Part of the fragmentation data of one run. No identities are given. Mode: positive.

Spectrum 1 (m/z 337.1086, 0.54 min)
[99.987,62]
[141.967,91]
[165.089,81]
[167.017,107]
[196.945,85]
[221.894,88]
[222.945,65]
[257.918,55]
[262.885,72]
[263.952,75]
[264.044,65]
[266.905,81]
[269.189,81]
[275.890,117]
[277.904,72]
[280.916,75]
[283.925,101]
[288.857,111]
[289.887,72]
[292.884,85]
[300.924,88]
[305.855,104]
[306.863,107]
[308.960,65]
[311.972,68]
[314.911,65]
[328.885,78]
[337.107,999]

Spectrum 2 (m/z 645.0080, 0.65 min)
[139.039,446]
[289.053,410]
[319.180,482]
[331.951,428]
[343.343,303]
[360.082,535]
[370.820,393]
[401.040,375]
[412.017,393]
[412.956,375]
[429.102,482]
[437.357,357]
[464.933,285]
[481.321,375]
[498.958,357]
[499.858,410]
[502.176,285]
[510.291,624]
[519.982,820]
[535.977,285]
[538.842,321]
[550.736,624]
[587.801,285]
[601.104,339]
[602.035,321]
[642.055,393]
[645.016,999]

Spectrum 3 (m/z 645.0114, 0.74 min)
[164.993,375]
[226.878,515]
[288.998,297]
[329.832,328]
[330.892,531]
[337.174,312]
[356.793,406]
[394.271,546]
[407.798,593]
[461.137,312]
[464.042,468]
[469.403,421]
[471.075,453]
[471.291,468]
[490.984,546]
[502.487,546]
[516.550,328]
[518.073,343]
[531.573,531]
[538.271,328]
[558.880,359]
[563.492,500]
[573.994,484]
[578.953,359]
[585.770,312]
[590.859,500]
[619.068,375]
[645.011,999]

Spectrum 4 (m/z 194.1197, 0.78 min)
[89.963,62]
[99.989,56]
[108.058,67]
[109.029,59]
[123.066,62]
[128.954,48]
[135.042,309]
[137.077,75]
[140.004,59]
[146.013,59]
[151.075,59]
[152.950,97]
[169.020,59]
[169.974,81]
[170.977,175]
[172.976,67]
[191.035,67]
[194.119,999]

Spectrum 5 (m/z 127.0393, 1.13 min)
[84.043,93]
[84.959,645]
[86.963,49]
[102.969,123]
[102.992,87]
[104.026,40]
[120.979,55]
[124.091,78]
[127.040,999]

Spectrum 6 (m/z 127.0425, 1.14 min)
[82.064,59]
[84.959,718]
[85.000,43]
[96.990,38]
[102.970,179]
[108.037,35]
[109.026,38]
[112.981,38]
[120.983,47]
[127.039,999]

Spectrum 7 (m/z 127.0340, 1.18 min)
[84.959,999]
[102.972,267]
[120.981,97]

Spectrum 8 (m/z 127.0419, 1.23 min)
[82.060,43]
[84.959,541]
[85.025,52]
[86.966,37]
[97.994,56]
[102.969,201]
[104.976,66]
[108.044,54]
[109.031,88]
[127.039,999]

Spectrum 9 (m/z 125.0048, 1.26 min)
[84.960,999]
[102.969,317]
[108.962,75]
[119.011,85]

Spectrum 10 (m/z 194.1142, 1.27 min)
[127.038,69]
[132.004,88]
[135.010,53]
[135.045,155]
[147.995,56]
[149.004,64]
[153.070,53]
[170.966,142]
[176.978,56]
[179.108,69]
[190.027,75]
[194.118,999]

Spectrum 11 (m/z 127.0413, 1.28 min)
[84.959,999]
[102.968,169]
[104.015,48]
[105.020,85]
[108.048,106]
[114.027,61]
[120.983,90]
[127.038,568]

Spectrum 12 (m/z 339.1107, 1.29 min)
[142.064,26]
[181.981,48]
[186.925,25]
[249.926,36]
[258.940,36]
[261.079,40]
[267.912,36]
[292.938,28]
[303.051,28]
[309.863,29]
[314.890,28]
[331.219,59]
[334.060,36]
[337.012,23]
[337.107,999]
[339.108,137]

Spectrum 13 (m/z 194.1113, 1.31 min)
[95.087,346]
[134.097,269]
[134.913,240]
[135.045,999]
[154.969,163]
[175.118,365]
[176.153,240]
[177.050,288]
[184.086,317]
[188.952,182]

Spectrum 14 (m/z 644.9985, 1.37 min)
[323.108,624]
[338.784,375]
[339.916,333]
[354.216,458]
[354.286,582]
[361.855,375]
[391.809,416]
[393.008,354]
[395.418,416]
[400.875,395]
[412.250,582]
[424.794,749]
[437.061,582]
[438.885,666]
[447.036,354]
[455.960,999]
[461.014,520]
[485.091,395]
[486.873,520]
[512.898,437]
[522.877,832]
[537.006,458]
[548.847,478]
[558.512,562]
[581.910,354]
[606.700,375]

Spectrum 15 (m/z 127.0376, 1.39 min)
[81.033,65]
[84.959,795]
[102.961,222]
[109.047,57]
[113.038,57]
[118.034,57]
[120.961,95]
[120.983,82]
[127.039,999]

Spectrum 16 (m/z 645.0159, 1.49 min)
[160.002,186]
[226.968,149]
[268.908,149]
[337.204,127]
[346.909,119]
[368.051,164]
[368.946,142]
[371.053,201]
[382.041,127]
[382.851,231]
[449.057,224]
[449.853,224]
[487.159,142]
[501.090,127]
[508.845,336]
[517.791,149]
[541.981,142]
[543.109,209]
[543.948,157]
[555.938,298]
[557.182,149]
[561.683,231]
[568.998,186]
[600.899,127]
[601.591,157]
[601.869,134]
[642.522,164]
[645.014,999]

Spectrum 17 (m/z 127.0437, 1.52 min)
[81.036,93]
[84.959,572]
[85.066,96]
[97.030,105]
[102.974,162]
[108.912,102]
[110.036,84]
[120.985,81]
[127.040,999]

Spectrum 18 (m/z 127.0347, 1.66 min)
[83.083,80]
[84.959,999]
[85.960,54]
[88.024,102]
[97.991,51]
[109.027,159]
[115.029,86]
[120.979,70]

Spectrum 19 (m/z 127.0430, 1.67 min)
[84.959,999]
[102.970,166]
[127.039,989]

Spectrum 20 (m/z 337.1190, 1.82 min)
[116.004,731]
[165.068,487]
[167.029,585]
[177.006,390]
[194.991,390]
[215.002,609]
[227.006,658]
[229.070,463]
[268.972,487]
[277.944,706]
[289.909,658]
[291.040,390]
[292.944,390]
[312.894,609]
[320.050,633]
[323.926,853]
[331.191,658]
[334.810,487]
[334.929,560]
[335.165,999]

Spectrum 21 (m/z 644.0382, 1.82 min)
[176.032,463]
[187.029,463]
[195.099,487]
[234.918,828]
[256.950,487]
[280.186,560]
[306.986,463]
[312.019,560]
[327.076,658]
[339.810,804]
[352.790,438]
[362.905,560]
[376.909,633]
[458.789,633]
[474.948,536]
[493.408,585]
[506.384,609]
[506.872,633]
[509.922,609]
[520.531,658]
[520.827,633]
[533.185,999]
[540.745,536]
[563.128,609]
[567.444,512]
[570.942,512]
[581.417,731]
[605.886,560]

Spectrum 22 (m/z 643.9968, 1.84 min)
[132.989,621]
[186.092,918]
[192.037,864]
[253.971,675]
[296.999,810]
[300.758,756]
[315.940,837]
[344.936,729]
[346.820,864]
[352.897,621]
[371.095,945]
[400.945,864]
[404.921,729]
[451.492,702]
[459.146,621]
[470.776,675]
[471.399,702]
[485.281,810]
[511.269,594]
[516.672,756]
[534.285,729]
[537.503,621]
[548.855,783]
[599.990,675]
[606.477,675]
[623.393,999]
[641.019,729]
[641.485,918]

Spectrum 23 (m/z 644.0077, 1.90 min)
[133.992,75]
[240.137,81]
[263.017,128]
[272.869,66]
[281.140,56]
[298.034,69]
[331.997,100]
[354.904,50]
[360.870,85]
[369.884,97]
[372.887,88]
[408.802,75]
[418.514,81]
[430.854,94]
[449.327,88]
[452.256,106]
[459.092,88]
[484.123,75]
[493.866,85]
[496.514,100]
[497.888,122]
[519.483,72]
[520.024,56]
[524.492,75]
[564.068,169]
[581.517,69]
[585.010,88]
[644.010,999]

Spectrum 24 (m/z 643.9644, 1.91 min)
[97.135,574]
[246.069,700]
[279.894,500]
[292.946,525]
[334.882,849]
[341.413,550]
[363.883,574]
[403.109,574]
[457.678,574]
[459.952,700]
[462.710,550]
[500.038,550]
[504.330,475]
[507.825,700]
[511.909,725]
[523.855,750]
[524.309,625]
[527.975,550]
[533.326,574]
[539.388,700]
[541.632,999]
[550.931,574]
[555.994,525]
[561.276,475]
[564.195,625]
[575.037,475]
[622.019,525]
[622.929,550]

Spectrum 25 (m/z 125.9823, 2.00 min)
[84.961,999]
[102.968,227]
[111.997,96]
[120.980,148]
[125.985,83]

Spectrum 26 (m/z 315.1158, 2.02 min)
[95.085,64]
[105.033,333]
[149.062,999]
[150.056,88]
[161.003,70]
[204.013,67]
[213.910,97]
[231.040,88]
[243.016,91]
[248.992,70]
[258.894,67]
[275.088,82]
[278.044,76]
[281.098,61]
[289.924,127]
[296.991,67]
[298.919,97]
[299.912,61]
[304.986,94]
[312.911,54]
[313.212,91]

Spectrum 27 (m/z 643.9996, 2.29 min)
[109.106,825]
[277.057,725]
[337.897,799]
[344.867,500]
[375.247,575]
[465.464,999]
[481.432,974]
[501.344,725]
[504.069,699]
[506.778,599]
[508.775,549]
[515.911,725]
[518.050,475]
[523.221,799]
[524.014,549]
[532.356,525]
[534.887,849]
[538.742,525]
[542.792,774]
[548.954,674]
[549.043,825]
[549.163,624]
[554.169,500]
[557.334,725]
[560.934,549]
[581.910,750]
[588.043,525]
[607.962,725]

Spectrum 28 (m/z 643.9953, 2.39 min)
[156.984,589]
[207.100,615]
[221.992,563]
[291.952,820]
[307.212,640]
[321.209,769]
[331.013,589]
[348.827,589]
[386.839,717]
[400.746,538]
[411.038,589]
[415.018,589]
[429.679,615]
[436.005,666]
[486.939,563]
[499.977,589]
[508.358,538]
[514.902,999]
[519.513,640]
[523.126,845]
[526.635,769]
[532.499,640]
[548.169,871]
[557.376,717]
[562.937,692]
[563.771,589]
[614.221,922]
[640.966,871]

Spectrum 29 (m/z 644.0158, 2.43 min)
[330.830,666]
[343.824,897]
[345.935,999]
[350.869,589]
[353.902,717]
[366.804,538]
[379.029,666]
[429.790,538]
[431.371,691]
[432.285,512]
[441.963,589]
[442.045,820]
[456.127,487]
[492.131,974]
[492.920,563]
[494.194,512]
[497.593,717]
[508.818,717]
[511.167,512]
[547.518,769]
[549.595,589]
[553.641,512]
[561.944,615]
[590.947,640]
[591.607,563]
[600.781,563]
[619.325,640]
[641.008,666]

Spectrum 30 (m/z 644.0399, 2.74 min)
[207.077,510]
[214.191,701]
[307.909,468]
[323.942,425]
[337.115,744]
[337.925,468]
[364.969,489]
[432.928,553]
[444.952,468]
[451.826,489]
[451.942,786]
[481.179,553]
[489.132,574]
[494.947,446]
[498.241,489]
[502.454,999]
[520.728,489]
[529.787,510]
[550.850,489]
[554.379,722]
[555.652,893]
[556.944,659]
[558.005,510]
[590.432,468]
[592.406,446]
[604.358,489]
[639.291,659]
[640.973,807]

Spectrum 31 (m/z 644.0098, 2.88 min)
[195.043,55]
[211.149,89]
[311.017,98]
[319.041,78]
[327.178,71]
[352.958,82]
[377.800,73]
[424.125,82]
[447.510,59]
[451.917,75]
[473.997,59]
[474.940,78]
[481.171,66]
[488.886,68]
[489.050,59]
[495.062,55]
[499.411,64]
[521.448,96]
[530.004,141]
[538.879,71]
[541.783,66]
[545.996,73]
[559.069,75]
[575.138,66]
[601.364,75]
[641.010,64]
[641.299,75]
[644.011,999]

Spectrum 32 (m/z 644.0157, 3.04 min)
[162.092,100]
[178.998,77]
[274.924,87]
[280.900,84]
[303.020,107]
[323.875,107]
[339.211,77]
[356.867,77]
[358.920,124]
[421.242,100]
[424.866,117]
[424.998,97]
[456.070,94]
[477.785,87]
[508.277,134]
[517.626,147]
[526.881,94]
[540.106,94]
[542.576,137]
[556.866,84]
[565.640,94]
[567.751,114]
[590.843,124]
[592.454,114]
[596.999,124]
[617.982,87]
[641.664,94]
[644.014,999]

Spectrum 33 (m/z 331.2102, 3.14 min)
[81.075,79]
[99.984,70]
[149.062,247]
[162.006,70]
[167.105,52]
[186.877,52]
[187.001,67]
[194.012,70]
[202.133,64]
[239.036,64]
[242.978,49]
[246.043,52]
[246.889,49]
[263.066,94]
[265.116,110]
[278.100,70]
[282.935,85]
[288.911,76]
[291.956,55]
[295.941,64]
[313.063,107]
[324.919,61]
[329.195,113]
[331.207,999]

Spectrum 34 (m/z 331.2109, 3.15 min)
[137.137,83]
[140.114,62]
[143.025,128]
[149.031,101]
[149.063,340]
[177.070,73]
[198.979,66]
[211.125,87]
[220.937,83]
[226.916,101]
[231.969,90]
[241.976,114]
[245.036,94]
[257.968,80]
[268.877,76]
[275.237,114]
[283.093,69]
[284.054,83]
[288.947,73]
[289.124,62]
[290.002,104]
[305.234,125]
[310.100,76]
[322.986,80]
[326.987,94]
[329.103,76]
[329.186,118]
[331.212,999]

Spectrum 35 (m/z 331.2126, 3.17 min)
[86.098,177]
[133.068,224]
[149.031,308]
[149.057,999]
[166.007,289]
[170.089,196]
[174.994,196]
[217.969,261]
[220.891,168]
[234.000,224]
[244.166,196]
[246.009,196]
[248.953,243]
[260.890,177]
[275.987,177]
[277.955,280]
[282.876,243]
[285.739,271]
[287.875,327]
[288.944,224]
[290.971,308]
[292.326,308]
[293.016,187]
[296.920,485]
[302.969,299]
[302.992,271]
[311.039,215]
[329.191,308]

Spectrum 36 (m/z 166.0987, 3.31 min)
[77.027,134]
[80.034,62]
[84.960,999]
[102.967,96]
[112.988,46]
[120.984,115]
[124.088,64]
[124.970,56]
[125.079,91]
[125.988,225]
[131.086,56]
[138.991,70]
[141.033,75]
[142.970,59]
[143.997,423]
[145.032,46]
[147.067,56]
[153.052,62]
[162.008,383]

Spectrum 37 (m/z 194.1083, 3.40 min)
[74.929,670]
[84.962,341]
[115.995,292]
[126.080,366]
[127.934,548]
[135.045,999]
[144.998,378]
[153.026,743]
[154.993,244]
[158.004,256]
[161.995,292]
[165.008,305]
[166.082,195]
[170.973,366]
[173.107,439]
[178.122,195]
[179.006,292]
[184.990,439]
[188.004,280]
[188.978,268]

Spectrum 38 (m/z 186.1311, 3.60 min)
[84.960,146]
[91.956,65]
[93.038,85]
[96.014,62]
[111.109,72]
[116.996,65]
[129.980,94]
[133.060,72]
[135.080,68]
[136.085,75]
[139.063,111]
[143.959,101]
[143.996,166]
[144.988,65]
[158.974,62]
[163.009,283]
[163.115,999]
[164.031,65]
[167.111,107]
[168.105,75]
[169.026,85]
[170.083,81]
[181.010,62]
[181.125,407]
[181.949,75]
[183.007,85]
[183.121,72]
[186.131,182]

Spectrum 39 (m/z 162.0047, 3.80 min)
[84.959,298]
[103.058,376]
[105.030,234]
[119.955,246]
[120.086,311]
[121.901,700]
[128.023,324]
[128.052,999]
[137.056,739]
[139.985,337]
[143.999,221]
[149.063,934]
[157.985,415]
[160.073,726]

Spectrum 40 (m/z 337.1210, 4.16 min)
[131.001,415]
[161.939,490]
[173.056,566]
[211.012,377]
[234.048,999]
[244.075,453]
[249.153,358]
[261.100,396]
[261.946,396]
[264.117,415]
[272.003,377]
[273.997,905]
[275.109,396]
[275.888,679]
[283.096,377]
[286.982,453]
[291.916,754]
[292.731,585]
[295.026,509]
[295.998,453]
[301.024,415]
[309.999,641]
[312.906,377]
[313.175,547]
[314.104,490]
[328.658,396]
[331.216,980]
[335.261,622]

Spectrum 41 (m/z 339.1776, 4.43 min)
[85.100,43]
[121.103,37]
[130.049,52]
[159.029,62]
[186.913,39]
[192.884,36]
[236.978,68]
[238.920,51]
[238.967,40]
[245.955,31]
[268.958,52]
[278.995,45]
[286.995,45]
[292.090,45]
[299.140,36]
[306.025,40]
[313.111,45]
[313.202,40]
[315.843,28]
[316.928,32]
[319.001,39]
[328.935,42]
[329.018,34]
[331.211,48]
[336.895,31]
[337.019,51]
[337.106,999]
[339.176,148]

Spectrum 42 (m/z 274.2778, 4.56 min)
[84.960,68]
[102.090,60]
[106.089,44]
[118.919,58]
[158.925,48]
[167.022,48]
[179.145,48]
[183.040,92]
[192.967,53]
[211.993,58]
[214.120,73]
[223.062,94]
[229.078,44]
[230.012,97]
[232.935,65]
[234.953,39]
[240.991,68]
[245.021,51]
[247.082,58]
[251.121,51]
[256.267,148]
[257.985,60]
[259.031,77]
[259.058,80]
[268.132,75]
[274.274,999]

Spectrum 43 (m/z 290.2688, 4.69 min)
[106.952,75]
[118.001,44]
[118.082,88]
[122.027,72]
[124.122,54]
[160.033,49]
[164.039,80]
[178.897,65]
[179.015,75]
[197.043,72]
[206.915,85]
[210.230,54]
[216.994,52]
[224.897,54]
[224.934,67]
[227.957,49]
[228.231,70]
[238.039,101]
[242.246,95]
[249.105,41]
[252.103,57]
[264.953,49]
[266.917,65]
[266.971,95]
[269.029,72]
[284.004,62]
[284.920,77]
[290.266,999]

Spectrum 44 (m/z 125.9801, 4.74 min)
[84.960,999]
[102.949,62]
[102.973,59]
[120.979,51]

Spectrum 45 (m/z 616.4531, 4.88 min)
[117.087,401]
[206.980,313]
[243.940,558]
[245.934,881]
[246.918,313]
[267.945,401]
[287.952,588]
[308.940,294]
[331.214,284]
[331.948,323]
[349.955,362]
[365.962,362]
[391.975,362]
[415.132,284]
[437.017,313]
[466.221,304]
[468.038,313]
[470.974,353]
[476.006,304]
[477.986,372]
[516.318,294]
[540.006,999]
[542.495,284]
[542.912,304]
[558.010,304]
[561.050,411]
[566.643,284]
[593.778,441]

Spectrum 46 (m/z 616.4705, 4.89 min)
[117.092,714]
[125.987,404]
[189.171,357]
[207.981,333]
[227.944,369]
[228.908,500]
[232.920,428]
[243.915,404]
[243.940,654]
[245.939,404]
[246.924,999]
[254.934,583]
[267.946,333]
[269.940,595]
[271.934,345]
[277.803,380]
[284.874,321]
[287.950,939]
[290.004,345]
[329.959,452]
[393.970,820]
[415.960,440]
[423.500,380]
[477.990,428]
[540.019,404]
[563.381,428]
[601.264,416]
[616.477,464]

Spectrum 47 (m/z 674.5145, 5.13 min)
[117.089,789]
[136.076,604]
[171.027,789]
[180.089,534]
[215.074,604]
[223.965,534]
[228.953,581]
[230.037,650]
[233.183,604]
[238.941,465]
[263.079,511]
[273.942,488]
[291.033,557]
[304.895,697]
[347.022,557]
[371.239,604]
[375.152,511]
[421.836,604]
[504.938,627]
[526.642,557]
[544.376,534]
[549.317,488]
[603.417,999]
[607.511,767]
[628.013,557]
[640.989,534]
[647.019,581]
[649.015,488]

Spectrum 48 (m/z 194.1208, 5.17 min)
[99.993,61]
[131.002,64]
[132.968,97]
[135.043,306]
[136.048,52]
[147.017,103]
[151.044,87]
[152.102,74]
[167.068,119]
[170.981,64]
[171.994,77]
[177.010,71]
[177.030,74]
[189.007,77]
[194.120,999]

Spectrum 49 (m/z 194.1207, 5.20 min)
[107.051,85]
[125.081,59]
[135.045,432]
[136.934,105]
[136.982,65]
[147.116,69]
[149.012,111]
[158.063,75]
[169.961,82]
[170.971,102]
[175.985,52]
[179.006,85]
[194.118,999]

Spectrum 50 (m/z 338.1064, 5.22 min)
[84.954,284]
[193.011,324]
[203.986,378]
[210.961,284]
[273.225,270]
[276.070,365]
[294.955,297]
[297.140,324]
[306.911,554]
[311.976,311]
[314.887,297]
[319.043,338]
[319.196,257]
[324.987,284]
[331.219,729]
[336.214,270]
[338.108,999]

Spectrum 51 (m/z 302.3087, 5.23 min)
[77.006,56]
[118.922,51]
[132.080,49]
[134.014,58]
[139.072,39]
[140.917,46]
[192.984,37]
[195.044,46]
[198.989,44]
[199.857,90]
[203.060,58]
[229.871,44]
[234.973,88]
[239.035,60]
[261.018,46]
[263.932,42]
[277.002,42]
[284.302,63]
[292.913,53]
[296.992,63]
[298.871,46]
[298.924,39]
[302.308,999]

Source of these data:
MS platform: impact
This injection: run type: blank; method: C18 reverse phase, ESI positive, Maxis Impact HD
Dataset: Malawi Legume Study
Repository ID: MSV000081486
